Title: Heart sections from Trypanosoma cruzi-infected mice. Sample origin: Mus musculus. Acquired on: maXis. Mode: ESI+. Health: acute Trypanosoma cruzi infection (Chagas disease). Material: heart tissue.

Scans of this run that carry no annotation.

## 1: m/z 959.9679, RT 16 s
# >25%
959.973 316.986 222.990 201.936 185.960
# 5-25%
957.962 650.967 563.897 502.889 486.016 479.950 470.014 439.956 400.946 390.811 378.939 370.031 364.907 357.856 357.031 352.956 207.017 191.041 186.959 169.992 124.924 122.920 106.952

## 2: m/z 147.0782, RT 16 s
# >25%
84.046
# 5-25%
130.052 84.084
# <5%
130.082 123.015 118.068 118.035 102.089 85.088 85.050 85.031

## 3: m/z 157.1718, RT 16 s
# >25%
157.170 140.145
# 5-25%
146.031 134.987 128.023 123.017 118.037 117.843 110.075 100.943 93.045 87.994 86.994 86.088 85.079 85.014 84.083 83.049
# <5%
106.006 100.025 99.080 84.068 83.088 82.014

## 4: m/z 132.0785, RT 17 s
# >25%
132.079 90.057
# 5-25%
87.057
# <5%
115.052 114.068 105.006 102.091 91.058 87.080 86.064

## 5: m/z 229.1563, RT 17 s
# >25%
229.157 142.089
# 5-25%
184.013 143.090 114.056 96.083
# <5%
212.930 207.029 188.875 186.011 182.987 181.996 171.083 169.984 166.003 164.937 148.120 141.062 136.066 126.092 124.083 118.036 114.094 102.094 100.042 98.984 98.065 97.087

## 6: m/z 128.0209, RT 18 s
# >25%
123.015 112.101 105.003 86.995
# 5-25%
128.021 124.016 118.033 110.007 107.006 105.104 100.028 85.049 84.072 84.045 83.016
# <5%
119.037

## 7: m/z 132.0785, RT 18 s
# >25%
132.078 90.057
# 5-25%
114.067 87.080 87.057
# <5%
115.053 91.060 86.995 86.098

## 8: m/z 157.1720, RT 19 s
# >25%
157.173 146.033 141.148 140.146 110.073 105.007 86.994
# 5-25%
147.985 139.023 138.969 125.008 123.013 114.971 102.907 99.002 97.064 96.085 93.048 91.046 84.959 84.083 83.050 74.976

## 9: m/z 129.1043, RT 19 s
# >25%
129.105 123.015 112.100 105.005 86.995 84.043
# 5-25%
124.013 120.031 118.037 113.106 110.010 106.005 100.025 97.079 90.057 87.993 85.036 82.046 82.017
# <5%
125.010 115.030 113.913

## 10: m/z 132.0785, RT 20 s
# >25%
132.079 90.057
# 5-25%
87.080 87.057
# <5%
115.051 114.067 88.041 86.994 86.097 86.073 85.051

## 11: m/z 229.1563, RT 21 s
# >25%
229.157 142.089 114.057
# 5-25%
205.953 202.971 184.008 173.912 168.965 165.997 143.094 124.076 120.916 117.073 117.033 115.997 114.095 101.965 100.041 98.057 97.090
# <5%
200.995 175.983 154.965 150.970 115.974 112.055 96.081 86.995

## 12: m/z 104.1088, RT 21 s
# >25%
104.109
# 5-25%
86.995

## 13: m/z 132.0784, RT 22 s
# >25%
132.079 90.057
# 5-25%
115.053 114.068 87.080 87.057
# <5%
123.015 115.033 104.987 104.006 103.011 102.973 89.009 86.098 85.049 84.960 84.046

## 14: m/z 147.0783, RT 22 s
# >25%
84.047
# 5-25%
130.050 85.044 85.031 84.084
# <5%
138.050 130.086 123.015 113.022 105.004 102.058 84.959

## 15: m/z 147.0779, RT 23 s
# >25%
84.046
# 5-25%
130.052 102.060 84.083
# <5%
136.956 128.021 119.005 114.990 114.972 111.022 86.991 84.991 84.021

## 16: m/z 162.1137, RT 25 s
# >25%
162.115 102.093 85.031
# 5-25%
149.968 122.022 119.920 116.972 103.906 103.043 101.026 84.960 83.019 81.037

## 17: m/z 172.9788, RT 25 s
# >25%
136.957 128.955 119.953 105.004 102.971 84.962
# 5-25%
169.977 167.978 166.965 154.946 147.963 146.961 138.999 131.975 129.949 125.963 122.018 120.979 120.958 120.878 118.941 114.975 113.019 105.936 95.015 74.954
# <5%
113.072

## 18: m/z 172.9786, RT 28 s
# >25%
137.956 118.942 84.962
# 5-25%
146.966 137.993 136.953 134.976 128.952 126.985 123.940 120.985 119.952 118.988 115.983 114.974 113.977 105.934 105.004 102.942 97.971 90.950 89.946
# <5%
163.044

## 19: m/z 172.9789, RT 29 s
# >25%
128.985 128.952 114.974 102.973 84.963
# 5-25%
154.952 146.960 146.942 139.023 138.994 136.956 125.963 124.966 123.015 122.975 120.984 119.952 118.885 111.936 108.987 105.007 104.965 100.953 96.987 91.958 90.947 86.956 74.953

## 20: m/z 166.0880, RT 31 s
# >25%
162.008 120.083 84.963
# 5-25%
142.004 137.031 134.910 128.994 123.018 120.970 103.045 102.969
# <5%
95.052

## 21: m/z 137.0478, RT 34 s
# >25%
137.048 119.035 110.038 90.947
# 5-25%
121.032 119.110 110.011 100.945 99.939 94.045 91.056

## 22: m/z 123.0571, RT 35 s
# >25%
123.057 80.051
# 5-25%
96.045 81.054
# <5%
106.027 105.046 95.060 78.036

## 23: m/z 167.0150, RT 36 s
# >25%
120.082 84.961
# 5-25%
154.964 138.991 128.990 122.069 119.955 115.922 105.047 103.057 102.974 91.056
# <5%
146.997 120.156 91.104

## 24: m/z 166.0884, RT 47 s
# >25%
120.083 103.058 84.961
# 5-25%
122.072 121.082 120.985 105.069 102.974 102.047 96.086 95.010
# <5%
121.930 91.058

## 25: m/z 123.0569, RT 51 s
# >25%
123.055 96.047 80.052
# 5-25%
81.053 79.044 78.029

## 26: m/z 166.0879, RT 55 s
# >25%
138.994 120.083 103.056 102.971 84.961
# 5-25%
148.078 141.181 136.959 130.941 125.065 123.085 123.046 121.103 120.981 111.021 105.046 104.061 95.048 91.056 89.943 81.073 79.059 77.037

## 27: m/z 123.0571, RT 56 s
# >25%
123.057 80.052
# 5-25%
96.045 81.054 78.037
# <5%
117.016 106.028 105.056 82.878 79.001

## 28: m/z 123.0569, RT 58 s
# >25%
123.057 80.050
# 5-25%
96.048 78.036
# <5%
78.056

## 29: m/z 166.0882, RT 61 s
# >25%
120.081 105.049 103.056 93.069 84.961
# 5-25%
149.060 125.988 124.090 120.983 102.972

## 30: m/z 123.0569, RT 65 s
# >25%
123.056 80.052
# 5-25%
106.029 78.035

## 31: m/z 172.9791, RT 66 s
# >25%
102.973 84.961
# 5-25%
154.944 152.004 143.927 141.054 136.954 130.982 128.952 126.997 122.021 120.981 119.091 112.955 108.917 90.951 83.076
# <5%
114.974 105.135

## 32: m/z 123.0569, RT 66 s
# >25%
123.058 80.050
# 5-25%
106.031 96.045 78.037

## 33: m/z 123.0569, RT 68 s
# >25%
123.057 80.051
# 5-25%
105.050 96.044

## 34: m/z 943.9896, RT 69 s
# >25%
943.989
# 5-25%
901.998 868.176 855.497 790.997 725.519 713.078 662.993 650.079 595.655 592.788 578.720 484.301 446.277 293.019 203.043 202.990
# <5%
875.530

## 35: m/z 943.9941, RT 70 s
# >25%
943.995
# 5-25%
809.016 789.998 784.325 769.911 733.966 678.778 650.154 632.727 562.862 513.287 509.736 497.293 336.704

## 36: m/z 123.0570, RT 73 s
# >25%
123.056 96.046 80.051
# 5-25%
81.075
# <5%
78.032

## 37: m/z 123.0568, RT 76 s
# >25%
123.058 80.051
# 5-25%
96.044 78.036
# <5%
97.007

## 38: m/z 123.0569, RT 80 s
# >25%
123.057 80.051
# 5-25%
96.045 79.042 78.036

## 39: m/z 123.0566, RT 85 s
# >25%
123.057 96.046 80.051
# 5-25%
78.029
# <5%
97.007

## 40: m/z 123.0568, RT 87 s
# >25%
123.058 80.053
# 5-25%
106.028 79.038
# <5%
81.069 79.054

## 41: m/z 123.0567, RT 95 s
# >25%
123.058 80.050
# 5-25%
105.046 96.049 78.038

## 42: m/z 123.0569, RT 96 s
# >25%
123.056 80.052
# 5-25%
96.047 79.044

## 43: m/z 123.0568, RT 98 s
# >25%
123.058 80.051
# 5-25%
96.049 78.035

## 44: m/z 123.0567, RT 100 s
# >25%
123.055 80.051
# 5-25%
96.047 78.035

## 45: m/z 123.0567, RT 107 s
# >25%
123.057 80.051 78.037
# 5-25%
96.045
# <5%
94.042

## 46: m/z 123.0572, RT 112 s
# >25%
123.058 80.050
# 5-25%
106.031 96.048 82.071 81.054

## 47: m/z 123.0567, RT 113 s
# >25%
123.057 96.045 80.051
# 5-25%
78.032
# <5%
115.009

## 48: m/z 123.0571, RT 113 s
# >25%
123.057 80.052
# 5-25%
96.046
# <5%
105.045

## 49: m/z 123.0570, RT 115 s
# >25%
123.057 80.051
# 5-25%
96.046
# <5%
78.034

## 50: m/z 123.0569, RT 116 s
# >25%
123.057 80.051
# 5-25%
96.049 80.994 78.035

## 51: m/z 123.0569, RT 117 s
# >25%
123.057 80.050
# 5-25%
96.045 78.035
# <5%
99.008
